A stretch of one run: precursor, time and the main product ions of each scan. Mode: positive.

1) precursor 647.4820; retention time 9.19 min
115.075 <16>, 115.112 <91>, 117.091 <100>, 173.154 <58>, 175.131 <29>, 233.174 <42>, 407.291 <14>, 465.349 <16>, 644.520 <37>, 647.473 <16>.

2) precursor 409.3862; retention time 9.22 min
100.990 <25>, 109.110 <21>, 129.086 <19>, 137.134 <23>, 173.137 <18>, 177.163 <16>, 189.167 <15>, 248.076 <18>, 272.907 <15>, 409.382 <100>.

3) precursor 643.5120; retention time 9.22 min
98.987 <12>, 115.112 <21>, 117.091 <42>, 173.155 <42>, 175.132 <38>, 233.173 <23>, 640.440 <15>, 640.949 <21>, 641.953 <17>, 643.512 <100>.

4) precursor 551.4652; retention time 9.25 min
203.908 <7>, 294.255 <12>, 298.352 <7>, 341.241 <8>, 341.267 <10>, 383.270 <7>, 412.159 <7>, 492.373 <7>, 518.476 <7>, 551.465 <100>.

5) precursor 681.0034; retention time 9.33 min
115.112 <97>, 117.089 <86>, 173.155 <81>, 175.135 <100>, 215.127 <58>, 231.197 <79>, 291.233 <55>, 445.269 <57>, 455.129 <54>, 677.449 <87>.

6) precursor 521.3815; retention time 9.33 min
95.083 <26>, 109.102 <17>, 182.882 <14>, 228.124 <26>, 268.969 <16>, 281.047 <14>, 402.337 <19>, 519.382 <17>, 519.460 <18>, 521.379 <100>.

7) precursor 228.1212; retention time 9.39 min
137.956 <6>, 145.958 <12>, 153.107 <10>, 200.967 <7>, 211.124 <7>, 228.121 <100>.

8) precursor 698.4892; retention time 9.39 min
115.113 <3>, 173.153 <2>, 243.178 <3>, 243.228 <2>, 431.295 <2>, 669.467 <2>, 696.009 <11>, 696.515 <9>, 696.599 <2>, 698.484 <100>.

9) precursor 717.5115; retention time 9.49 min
115.072 <14>, 115.110 <39>, 117.089 <20>, 173.155 <100>, 174.155 <15>, 175.131 <14>, 432.302 <15>, 713.556 <30>, 714.554 <37>, 715.543 <25>.

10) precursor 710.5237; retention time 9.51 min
115.111 <47>, 117.091 <70>, 231.200 <53>, 327.073 <42>, 495.267 <87>, 551.330 <45>, 608.382 <46>, 707.551 <53>, 708.516 <100>, 710.524 <84>.

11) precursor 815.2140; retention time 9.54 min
221.085 <26>, 281.050 <21>, 285.013 <15>, 299.062 <26>, 355.071 <100>, 356.079 <29>, 357.067 <20>, 415.038 <20>, 503.108 <28>, 577.127 <15>.

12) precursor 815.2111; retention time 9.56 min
117.090 <27>, 191.025 <28>, 239.082 <28>, 281.056 <85>, 313.192 <35>, 351.017 <35>, 355.074 <100>, 356.070 <43>, 698.465 <30>, 813.589 <33>.

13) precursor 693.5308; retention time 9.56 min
115.112 <100>, 117.092 <37>, 173.151 <61>, 214.157 <24>, 231.194 <45>, 233.171 <24>, 241.194 <22>, 301.219 <31>, 687.496 <24>, 690.551 <22>.

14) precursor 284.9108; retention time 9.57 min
202.993 <25>, 217.880 <28>, 228.123 <45>, 229.144 <25>, 235.899 <23>, 243.882 <100>, 245.880 <32>, 261.897 <48>, 279.905 <22>, 283.159 <25>.

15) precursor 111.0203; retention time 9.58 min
78.997 <52>, 88.006 <52>, 111.021 <100>.

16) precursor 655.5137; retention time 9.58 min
181.063 <11>, 237.134 <9>, 310.964 <11>, 422.990 <11>, 515.163 <9>, 533.414 <11>, 614.083 <13>, 653.116 <17>, 653.949 <9>, 655.511 <100>.

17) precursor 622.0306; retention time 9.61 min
284.303 <11>, 339.297 <11>, 475.981 <11>, 540.001 <14>, 540.039 <12>, 559.381 <8>, 575.528 <8>, 618.893 <8>, 619.679 <12>, 622.030 <100>.

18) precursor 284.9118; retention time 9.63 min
115.963 <53>, 154.084 <50>, 202.859 <49>, 228.115 <100>, 232.855 <62>, 233.899 <49>, 238.883 <38>, 243.883 <82>, 261.895 <97>, 263.894 <48>.

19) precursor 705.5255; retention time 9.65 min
115.113 <100>, 117.091 <74>, 159.138 <21>, 173.156 <97>, 174.152 <18>, 175.133 <75>, 231.200 <38>, 233.177 <40>, 291.220 <24>, 579.986 <21>.

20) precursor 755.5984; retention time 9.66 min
173.153 <12>, 283.267 <10>, 711.366 <19>, 712.379 <27>, 713.376 <13>, 727.475 <9>, 727.513 <30>, 727.994 <17>, 728.502 <12>, 755.597 <100>.

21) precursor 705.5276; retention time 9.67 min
101.097 <20>, 115.075 <15>, 115.112 <81>, 117.090 <42>, 173.154 <100>, 175.134 <73>, 231.193 <15>, 233.175 <55>, 291.216 <22>, 349.252 <15>.

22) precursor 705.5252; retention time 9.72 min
115.074 <16>, 115.112 <92>, 117.092 <92>, 173.154 <100>, 174.143 <16>, 175.133 <89>, 231.195 <32>, 233.175 <52>, 291.219 <31>, 349.256 <20>.

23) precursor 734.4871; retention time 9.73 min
101.094 <32>, 117.098 <37>, 173.152 <100>, 191.001 <38>, 249.070 <33>, 250.061 <34>, 553.368 <34>, 571.323 <33>, 693.293 <30>, 734.486 <95>.

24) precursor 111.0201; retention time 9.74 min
109.015 <41>, 111.017 <100>.

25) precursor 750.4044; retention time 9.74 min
173.154 <7>, 214.153 <7>, 653.325 <7>, 693.343 <21>, 695.346 <14>, 709.380 <100>, 710.389 <37>, 711.383 <51>, 712.377 <18>, 750.409 <19>.

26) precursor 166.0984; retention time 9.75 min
107.060 <21>, 166.096 <100>.

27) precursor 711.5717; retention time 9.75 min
99.077 <3>, 115.113 <4>, 117.090 <10>, 173.155 <24>, 175.134 <5>, 231.197 <11>, 233.177 <5>, 405.312 <4>, 709.577 <3>, 711.572 <100>.

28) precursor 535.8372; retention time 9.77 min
318.791 <21>, 318.812 <20>, 363.793 <38>, 408.790 <25>, 426.811 <25>, 453.781 <38>, 471.796 <30>, 489.804 <100>, 489.878 <18>, 512.818 <19>.

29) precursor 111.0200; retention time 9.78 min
100.010 <48>, 101.024 <24>, 109.017 <100>, 109.075 <25>, 111.018 <62>.

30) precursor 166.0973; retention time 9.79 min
124.086 <15>, 166.098 <100>.

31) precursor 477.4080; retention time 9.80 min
98.985 <100>, 180.973 <30>, 205.107 <19>, 228.115 <19>, 270.238 <19>, 282.889 <21>, 286.080 <18>, 336.192 <18>, 351.263 <23>, 407.751 <27>.

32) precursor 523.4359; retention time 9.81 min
183.213 <4>, 194.108 <4>, 233.205 <6>, 364.957 <4>, 423.418 <5>, 498.999 <4>, 502.797 <4>, 520.590 <5>, 521.605 <5>, 523.432 <100>.

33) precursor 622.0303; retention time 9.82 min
173.156 <23>, 204.152 <24>, 233.177 <21>, 246.006 <23>, 471.757 <31>, 525.367 <21>, 580.977 <25>, 581.963 <26>, 601.473 <25>, 622.030 <100>.

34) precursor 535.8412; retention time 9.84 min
274.800 <31>, 282.280 <59>, 316.796 <34>, 318.787 <40>, 363.785 <93>, 408.789 <56>, 453.796 <35>, 471.805 <100>, 489.808 <33>, 512.834 <38>.

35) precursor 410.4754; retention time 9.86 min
80.948 <6>, 90.975 <7>, 200.118 <6>, 228.266 <16>, 281.246 <6>, 321.840 <6>, 370.977 <7>, 391.103 <5>, 408.194 <5>, 410.470 <100>.

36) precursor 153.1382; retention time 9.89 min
110.071 <20>, 153.135 <100>.

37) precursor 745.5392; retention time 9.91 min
115.111 <49>, 117.087 <31>, 173.154 <100>, 214.153 <40>, 231.196 <43>, 233.176 <37>, 243.177 <32>, 272.200 <34>, 301.720 <28>, 485.345 <29>.

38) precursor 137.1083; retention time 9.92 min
109.073 <9>, 137.108 <100>.

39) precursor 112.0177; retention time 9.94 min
83.061 <88>, 96.066 <52>, 112.015 <100>.

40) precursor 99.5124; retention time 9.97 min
74.936 <39>, 77.999 <62>, 78.999 <83>, 83.998 <38>, 84.993 <55>, 87.003 <71>, 88.005 <98>, 96.008 <32>, 97.009 <100>, 98.004 <44>.

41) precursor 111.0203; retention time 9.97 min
78.999 <5>, 87.004 <9>, 88.004 <10>, 90.007 <4>, 91.008 <5>, 97.009 <6>, 98.005 <4>, 99.013 <12>, 100.013 <22>, 111.020 <100>.

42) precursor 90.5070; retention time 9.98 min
78.999 <100>, 79.017 <31>, 79.997 <67>, 83.993 <69>, 84.944 <26>, 84.994 <28>, 86.987 <20>, 87.007 <49>, 88.004 <96>, 89.002 <66>.

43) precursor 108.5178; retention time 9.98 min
78.001 <26>, 80.998 <18>, 82.992 <18>, 86.003 <15>, 87.005 <60>, 89.005 <5>, 96.010 <21>, 97.017 <11>, 98.014 <100>, 100.942 <13>.

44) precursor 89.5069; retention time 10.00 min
77.001 <3>, 77.999 <31>, 78.997 <2>, 81.938 <3>, 82.997 <10>, 87.004 <100>, 88.004 <20>.

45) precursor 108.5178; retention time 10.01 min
77.997 <13>, 82.996 <13>, 86.006 <15>, 87.003 <100>, 90.949 <14>, 95.012 <19>, 98.940 <7>, 99.946 <52>, 100.923 <15>, 102.016 <19>.

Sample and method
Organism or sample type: Homo sapiens
Mass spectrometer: maXis
Preparation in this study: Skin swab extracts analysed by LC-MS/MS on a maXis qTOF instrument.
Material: skin swab extract
Dataset: skin swabs
MassIVE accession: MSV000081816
